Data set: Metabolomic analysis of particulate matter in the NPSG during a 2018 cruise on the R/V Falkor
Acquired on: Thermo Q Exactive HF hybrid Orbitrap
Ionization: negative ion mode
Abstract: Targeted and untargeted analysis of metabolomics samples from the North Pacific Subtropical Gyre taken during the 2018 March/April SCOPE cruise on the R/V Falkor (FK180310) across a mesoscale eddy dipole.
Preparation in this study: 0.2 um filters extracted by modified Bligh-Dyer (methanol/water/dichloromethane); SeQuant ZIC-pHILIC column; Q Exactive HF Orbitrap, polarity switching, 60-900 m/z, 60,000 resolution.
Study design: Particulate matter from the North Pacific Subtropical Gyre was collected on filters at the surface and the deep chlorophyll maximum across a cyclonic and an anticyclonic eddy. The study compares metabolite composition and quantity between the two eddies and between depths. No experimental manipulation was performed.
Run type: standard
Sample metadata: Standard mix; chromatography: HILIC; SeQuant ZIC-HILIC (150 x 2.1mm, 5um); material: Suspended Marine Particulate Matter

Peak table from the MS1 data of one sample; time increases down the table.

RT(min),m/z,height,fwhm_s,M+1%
12.24,82.029,5.6e5,7,-
12.24,157.051,5.4e5,12,-
12.24,66.009,4.6e5,9,-
12.24,130.040,4.5e5,4,-
12.24,133.051,4.5e5,5,-
12.24,107.024,4.4e5,9,-
12.24,159.067,4.0e5,4,-
12.24,118.040,4.0e5,5,-
12.24,186.078,3.9e5,13,-
12.24,162.067,3.5e5,8,-
12.24,147.067,3.5e5,3,-
12.24,124.051,3.4e5,13,-
12.24,175.062,3.3e5,9,-
12.24,189.077,3.1e5,4,-
12.24,187.062,3.0e5,5,-
12.24,177.077,2.8e5,5,-
12.24,125.035,2.5e5,5,-
12.24,146.072,2.5e5,19,-
12.24,75.008,2.0e5,36,-
12.24,119.024,1.7e5,19,-
12.24,203.093,1.4e5,33,-
12.24,201.077,1.3e5,10,-
12.24,174.067,1.2e5,11,-
12.25,110.035,3.3e5,10,-
12.25,111.055,2.8e5,8,-
12.25,245.033,1.4e5,43,-
12.25,312.398,1.2e5,11,-
12.25,108.056,1.1e5,13,-
12.27,311.898,1.4e5,22,-
12.30,171.067,6.5e5,5,-
12.30,90.009,3.4e5,17,-
12.30,144.056,3.2e5,5,-
12.30,149.046,2.8e5,6,-
12.30,202.073,2.4e5,9,-
12.30,146.035,2.1e5,10,-
12.30,216.089,2.0e5,9,-
12.30,185.082,1.9e5,11,-
12.30,111.019,1.5e5,8,-
12.30,196.063,1.4e5,9,-
12.30,92.032,9.7e4,5,-
12.30,188.094,8.3e4,7,-
12.33,254.698,2.6e5,16,-
12.33,172.062,2.2e5,16,-
12.33,160.051,2.2e5,13,-
12.33,61.009,1.6e5,35,-
12.33,198.956,9.3e4,9,-
12.34,114.019,1.9e5,16,-
12.34,141.001,1.6e5,8,-
12.36,60.974,1.6e5,20,-
12.36,421.549,1.6e5,8,-
12.37,259.119,1.0e5,12,-
12.39,60.967,5.3e5,5,-
12.39,60.978,1.6e5,13,-
12.39,84.008,1.1e5,20,-
12.40,61.017,5.7e5,17,-
12.40,60.870,5.2e5,7,-
12.43,410.564,2.6e5,27,-
12.43,226.054,1.1e5,5,-
12.43,157.000,7.7e4,16,-
12.45,171.067,4.3e5,21,-
12.45,310.898,1.5e5,26,-
12.45,61.006,1.5e5,11,-
12.46,60.967,4.7e5,11,-
12.46,60.016,1.3e5,15,-
12.48,82.029,7.6e5,4,-
12.48,136.051,6.6e5,4,-
12.48,92.024,6.6e5,5,-
12.48,148.051,6.1e5,5,-
12.48,81.045,5.8e5,5,-
12.48,66.009,5.3e5,6,-
12.48,82.040,4.2e5,6,-
12.48,150.066,4.1e5,6,-
12.48,123.055,4.1e5,9,-
12.48,107.024,3.6e5,4,-
12.48,86.024,3.3e5,5,-
12.48,121.040,2.6e5,8,-
12.48,108.019,2.5e5,7,-
12.48,166.061,1.8e5,8,-
12.48,74.024,1.8e5,12,-
12.48,96.008,1.6e5,8,-
12.48,165.078,1.6e5,10,-
12.48,243.124,1.1e5,20,-
12.48,150.030,1.0e5,6,-
12.48,139.050,1.0e5,9,-
12.49,65.013,7.3e5,6,-
12.49,95.024,3.3e5,8,-
12.49,61.036,2.2e5,26,-
12.49,227.279,2.0e5,29,-
12.49,97.040,1.9e5,12,-
12.49,99.019,1.6e5,28,-
12.51,185.082,1.3e5,12,-
12.51,92.049,1.3e5,11,-
12.52,306.077,9.0e4,6,-
12.54,227.277,1.7e5,5,-
12.56,157.015,1.6e5,41,-
12.56,202.073,1.5e5,10,-
12.56,560.876,1.2e5,11,-
12.56,94.963,1.0e5,13,-
12.57,165.019,1.3e5,29,-
12.59,61.115,6.6e5,7,-
12.59,60.870,6.1e5,5,-
12.59,149.962,1.2e5,24,-
12.59,138.019,8.4e4,11,-
12.60,215.092,1.1e5,8,-
12.62,115.003,6.6e5,16,-
12.62,206.952,3.6e5,102,-
12.62,71.013,1.8e5,18,-
12.62,101.023,1.4e5,12,-
12.62,156.942,1.1e5,9,-
12.62,394.550,1.1e5,7,-
12.63,103.003,6.4e5,42,-
12.63,134.960,8.6e4,11,-
12.66,129.091,1.4e5,25,-
12.69,61.027,3.1e5,41,-
12.69,227.280,2.1e5,15,-
12.69,173.008,1.7e5,61,-
12.69,134.046,1.2e5,9,-
12.71,61.005,1.6e5,12,-
12.71,171.138,1.4e5,9,-
12.72,311.897,1.4e5,17,-
12.72,198.956,9.0e4,8,-
12.74,111.019,1.9e5,10,-
12.74,119.024,1.3e5,20,-
12.74,127.039,1.1e5,13,-
12.75,227.276,1.4e5,6,-
12.75,60.977,1.3e5,5,-
12.75,191.056,9.5e4,7,-
12.77,66.009,3.4e5,9,-
12.77,135.970,1.4e5,86,-
12.77,203.093,1.4e5,6,-
12.77,84.008,1.3e5,9,-
12.77,190.073,1.3e5,13,-
12.77,152.046,1.1e5,10,-
12.80,65.997,2.2e5,23,-
12.80,75.008,1.5e5,18,-
12.83,259.023,4.9e5,16,-
12.83,121.051,4.2e5,6,-
12.83,107.043,3.5e5,21,-
12.83,208.949,1.4e5,15,-
12.83,216.089,1.3e5,10,-
12.83,96.056,1.3e5,13,-
12.83,201.077,1.1e5,11,-
12.84,198.078,1.7e5,19,-
12.84,93.008,1.6e5,13,-
12.84,172.062,1.6e5,13,-
12.84,166.062,9.5e4,15,-
12.84,289.130,8.2e4,13,-
12.86,60.016,1.2e5,7,-
12.86,123.019,7.7e4,10,-
12.89,105.959,1.2e5,22,-
12.90,156.942,1.4e5,13,-
12.90,60.763,1.1e5,14,-
12.90,414.541,8.3e4,9,-
12.92,78.958,1.0e5,15,-
12.92,198.956,9.2e4,6,-
12.93,61.017,5.3e5,7,-
12.93,403.556,2.0e5,35,-
12.95,60.967,6.7e5,6,-
12.95,256.947,1.6e5,92,-
12.95,150.959,1.3e5,55,-
12.95,259.119,1.3e5,42,-
12.95,96.008,8.2e4,6,-
12.96,96.969,2.7e5,25,-
12.96,99.019,1.1e5,8,-
12.99,277.130,1.7e5,39,-
12.99,560.877,9.9e4,9,-
12.99,233.191,8.3e4,10,-
13.01,60.869,5.9e5,6,-
13.01,171.138,1.1e5,17,-
13.01,123.901,1.0e5,9,-
13.02,60.974,1.7e5,37,-
13.04,243.124,1.0e5,8,-
13.04,219.088,9.2e4,6,-
13.05,103.998,3.4e5,92,-
13.05,143.070,1.2e5,22,-
13.07,61.003,2.3e5,27,-
13.07,157.000,8.7e4,11,-
13.09,133.040,1.5e5,6,-
13.09,158.007,1.4e5,9,-
13.09,133.059,7.8e4,6,-
13.10,60.869,5.3e5,7,-
13.10,60.967,3.6e5,5,-
13.10,90.009,3.4e5,5,-
13.10,144.056,2.3e5,12,-
13.10,149.046,1.9e5,11,-
13.10,208.950,1.2e5,28,-
13.10,149.962,8.9e4,10,-
13.12,61.017,6.0e5,7,-
13.12,61.010,2.2e5,20,-
13.13,61.036,2.2e5,44,-
13.13,129.091,1.7e5,9,-
13.13,207.953,8.8e4,7,-
13.15,93.033,3.7e5,140,-
13.15,290.119,1.6e5,15,-
13.15,127.039,1.1e5,15,-
13.15,157.015,1.1e5,17,-
13.16,311.085,1.6e5,15,-
13.16,220.938,1.3e5,5,-
13.18,311.898,1.9e5,15,-
13.19,121.051,7.5e5,5,-
